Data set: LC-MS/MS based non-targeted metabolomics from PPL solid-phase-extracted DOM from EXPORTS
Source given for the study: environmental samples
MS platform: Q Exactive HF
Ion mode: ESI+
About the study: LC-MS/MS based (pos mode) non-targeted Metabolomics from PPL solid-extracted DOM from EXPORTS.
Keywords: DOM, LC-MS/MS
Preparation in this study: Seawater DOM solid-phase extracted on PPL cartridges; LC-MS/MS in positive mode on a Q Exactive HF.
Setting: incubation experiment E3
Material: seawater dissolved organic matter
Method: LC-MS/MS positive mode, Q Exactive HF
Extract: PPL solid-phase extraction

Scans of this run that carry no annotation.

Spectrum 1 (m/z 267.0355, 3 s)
peak_list = [
    (73.0474,100),
    (75.0267,3),
    (91.0579,92),
    (114.0737,4),
    (192.9833,2),
    (211.0270,6),
    (223.0267,2),
    (225.0422,7),
    (227.0224,11),
    (229.0016,34),
    (240.9467,4),
    (247.0129,6),
    (248.9881,5),
    (250.9675,3),
    (251.0045,9),
    (252.9833,27),
    (265.0199,21),
    (267.0349,21)
]

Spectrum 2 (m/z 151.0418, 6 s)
peak_list = [
    (67.0304,23),
    (69.0452,31),
    (69.0579,46),
    (73.0475,28),
    (75.0269,23),
    (75.0443,42),
    (81.0707,44),
    (82.0530,41),
    (91.0581,44),
    (93.0546,36),
    (95.0863,68),
    (100.9360,79),
    (107.0856,24),
    (109.0651,50),
    (109.1019,24),
    (110.0794,23),
    (123.0802,32),
    (151.0419,100)
]

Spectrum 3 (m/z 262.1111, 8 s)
peak_list = [
    (52.0680,6),
    (73.0474,49),
    (86.0552,6),
    (88.0223,6),
    (91.0580,60),
    (116.0538,7),
    (120.0019,6),
    (221.0853,8),
    (239.0950,100)
]

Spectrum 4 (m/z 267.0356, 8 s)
peak_list = [
    (73.0475,100),
    (75.0267,3),
    (91.0579,90),
    (114.0735,4),
    (192.9835,2),
    (211.0271,6),
    (225.0423,6),
    (227.0222,11),
    (229.0018,39),
    (240.9467,4),
    (247.0128,6),
    (248.9885,5),
    (250.9706,3),
    (251.0050,8),
    (252.9835,26),
    (265.0199,22),
    (267.0351,21)
]

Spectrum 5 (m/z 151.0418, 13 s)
peak_list = [
    (52.0020,32),
    (63.0647,32),
    (67.0549,36),
    (69.0579,58),
    (73.0473,52),
    (75.0441,72),
    (81.0708,76),
    (93.0549,77),
    (95.0863,98),
    (100.9360,96),
    (105.0704,55),
    (109.0653,58),
    (109.1016,59),
    (123.0809,57),
    (136.0880,37),
    (151.0416,100)
]

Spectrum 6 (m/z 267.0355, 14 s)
peak_list = [
    (73.0475,100),
    (75.0267,3),
    (91.0579,87),
    (114.0739,4),
    (192.9829,2),
    (211.0272,5),
    (225.0429,6),
    (227.0226,11),
    (229.0017,36),
    (240.9474,3),
    (247.0134,5),
    (248.9892,4),
    (251.0033,8),
    (252.9835,24),
    (265.0199,20),
    (267.0351,20)
]

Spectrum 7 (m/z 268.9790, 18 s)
peak_list = [
    (53.0535,2),
    (225.1876,4),
    (268.9785,100)
]

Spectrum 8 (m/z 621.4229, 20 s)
peak_list = [
    (74.0971,100),
    (147.1858,11),
    (183.1624,59),
    (185.1593,13),
    (303.3412,2)
]

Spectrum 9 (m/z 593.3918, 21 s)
peak_list = [
    (74.0971,100),
    (96.9438,3),
    (130.0673,4),
    (147.1859,10),
    (165.9744,4),
    (183.1622,53),
    (185.1584,15),
    (223.0748,7),
    (312.8361,4),
    (331.8474,3)
]

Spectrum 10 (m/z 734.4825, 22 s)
peak_list = [
    (71.0461,4),
    (74.0971,100),
    (89.8952,5),
    (147.1855,12),
    (183.1624,55),
    (185.1592,59),
    (294.2245,5),
    (303.3209,8),
    (303.3552,3)
]

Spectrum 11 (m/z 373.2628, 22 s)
peak_list = [
    (74.0971,100),
    (91.0576,18),
    (97.1077,6),
    (216.8566,53),
    (287.0071,7),
    (303.3076,13),
    (303.3413,10),
    (330.7095,6)
]

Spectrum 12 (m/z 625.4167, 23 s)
peak_list = [
    (66.9510,6),
    (74.0971,100),
    (94.0379,5),
    (97.1316,6),
    (147.1857,8),
    (183.1629,20),
    (185.1594,29),
    (303.3363,18)
]

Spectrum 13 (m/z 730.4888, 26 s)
peak_list = [
    (74.0970,99),
    (147.1856,13),
    (183.1623,100),
    (185.1593,16),
    (216.8566,4),
    (216.8835,7),
    (292.2279,8),
    (303.3190,3),
    (401.2904,3),
    (403.2922,3)
]

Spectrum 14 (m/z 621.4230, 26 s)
peak_list = [
    (74.0970,100),
    (147.1858,9),
    (183.1624,48),
    (185.1590,12),
    (223.2583,2)
]

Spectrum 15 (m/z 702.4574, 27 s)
peak_list = [
    (57.0706,3),
    (65.0058,3),
    (74.0971,100),
    (147.1865,15),
    (183.1625,97),
    (185.1597,21),
    (216.9760,23),
    (242.1389,3),
    (292.2307,5),
    (303.3195,5)
]

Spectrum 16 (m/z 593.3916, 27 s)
peak_list = [
    (74.0970,100),
    (147.1853,9),
    (183.1624,61),
    (185.1592,12),
    (246.3116,4),
    (252.2849,3),
    (363.7831,3),
    (442.9807,3)
]

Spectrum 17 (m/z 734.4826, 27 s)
peak_list = [
    (74.0971,100),
    (134.8300,3),
    (147.1859,12),
    (183.1628,50),
    (183.8924,4),
    (184.1651,5),
    (185.1593,41),
    (214.9228,4)
]

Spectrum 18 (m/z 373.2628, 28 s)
peak_list = [
    (73.0471,6),
    (74.0971,100),
    (140.0974,6),
    (155.8851,6),
    (163.0119,6),
    (183.1627,13),
    (238.1315,5),
    (238.9624,5),
    (241.7835,6),
    (241.9951,7),
    (243.8284,6),
    (303.3171,17)
]

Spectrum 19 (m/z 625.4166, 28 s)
peak_list = [
    (67.0244,5),
    (74.0970,100),
    (147.1855,11),
    (168.2034,6),
    (183.1624,28),
    (185.1594,48),
    (224.1957,7)
]

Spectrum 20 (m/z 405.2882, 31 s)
peak_list = [
    (218.9839,33),
    (219.9839,13),
    (220.9814,47),
    (240.9527,27),
    (241.9534,14),
    (242.9516,28),
    (244.9494,23),
    (258.9638,52),
    (259.9651,42),
    (260.9620,81),
    (261.9633,24),
    (262.9601,42),
    (278.9716,15),
    (354.8840,14),
    (364.9110,16),
    (372.8944,18),
    (376.9413,100),
    (377.9399,16)
]

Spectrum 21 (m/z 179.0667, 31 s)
peak_list = [
    (115.0243,12),
    (133.0348,83),
    (138.0402,5),
    (151.0453,41),
    (156.0507,100),
    (174.0252,6),
    (174.0613,42),
    (179.0654,14)
]

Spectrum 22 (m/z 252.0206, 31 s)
peak_list = [
    (162.9940,8),
    (191.0256,5),
    (201.0098,3),
    (203.0251,24),
    (219.0201,12),
    (229.0042,8),
    (247.0151,100)
]

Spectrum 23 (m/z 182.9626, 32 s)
peak_list = [
    (68.9828,2),
    (86.9933,3),
    (98.9782,11),
    (105.0038,2),
    (116.9886,24),
    (126.9729,6),
    (134.9990,60),
    (144.9833,17),
    (153.0095,31),
    (154.9675,2),
    (158.0148,2),
    (160.0638,3),
    (160.0817,2),
    (162.9939,100),
    (172.9782,12),
    (178.0746,2)
]

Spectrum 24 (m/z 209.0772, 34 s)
peak_list = [
    (140.0558,7),
    (158.0664,48),
    (162.9939,14),
    (168.0508,7),
    (176.0770,29),
    (186.0099,2),
    (186.0613,100),
    (204.0719,23),
    (209.0773,8)
]

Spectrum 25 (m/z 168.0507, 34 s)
peak_list = [
    (68.9829,2),
    (84.9601,3),
    (86.9934,2),
    (100.0248,3),
    (105.0036,3),
    (128.0196,9),
    (140.0556,10),
    (145.0349,3),
    (146.0298,3),
    (158.0664,100),
    (162.9944,4),
    (168.0510,2)
]

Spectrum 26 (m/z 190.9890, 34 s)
peak_list = [
    (68.9828,13),
    (82.0144,10),
    (86.9933,16),
    (100.0249,23),
    (105.0037,16),
    (110.0091,14),
    (118.0353,8),
    (128.0195,100),
    (129.0206,19),
    (130.0169,10),
    (146.0300,26),
    (147.0312,5),
    (151.0351,7),
    (162.9941,5),
    (176.9800,9),
    (180.9603,7),
    (185.9857,22),
    (190.9889,28)
]

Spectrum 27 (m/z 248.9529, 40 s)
peak_list = [
    (68.9828,5),
    (80.9485,59),
    (82.9456,10),
    (86.9932,7),
    (96.9222,46),
    (110.0091,10),
    (112.0063,6),
    (128.0195,54),
    (130.0168,29),
    (146.0300,10),
    (148.0277,5),
    (184.9106,5),
    (202.9206,100),
    (211.9532,14),
    (219.2757,5),
    (220.9312,63),
    (225.9366,49),
    (243.9478,20)
]

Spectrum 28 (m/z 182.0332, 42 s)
peak_list = [
    (58.9541,11),
    (99.9804,27),
    (100.0246,3),
    (102.0223,8),
    (117.9908,92),
    (120.0328,3),
    (136.0012,100),
    (141.0065,8),
    (159.0172,17),
    (182.0339,2)
]

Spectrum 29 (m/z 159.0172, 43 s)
peak_list = [
    (58.9541,14),
    (99.9803,27),
    (117.9907,93),
    (136.0011,100),
    (141.0066,5),
    (154.0117,6),
    (159.0171,9)
]

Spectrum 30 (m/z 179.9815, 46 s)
peak_list = [
    (82.0144,35),
    (100.0248,100),
    (118.0352,46),
    (123.0406,5),
    (141.0511,2),
    (156.9654,3),
    (174.9758,5),
    (179.9813,32)
]
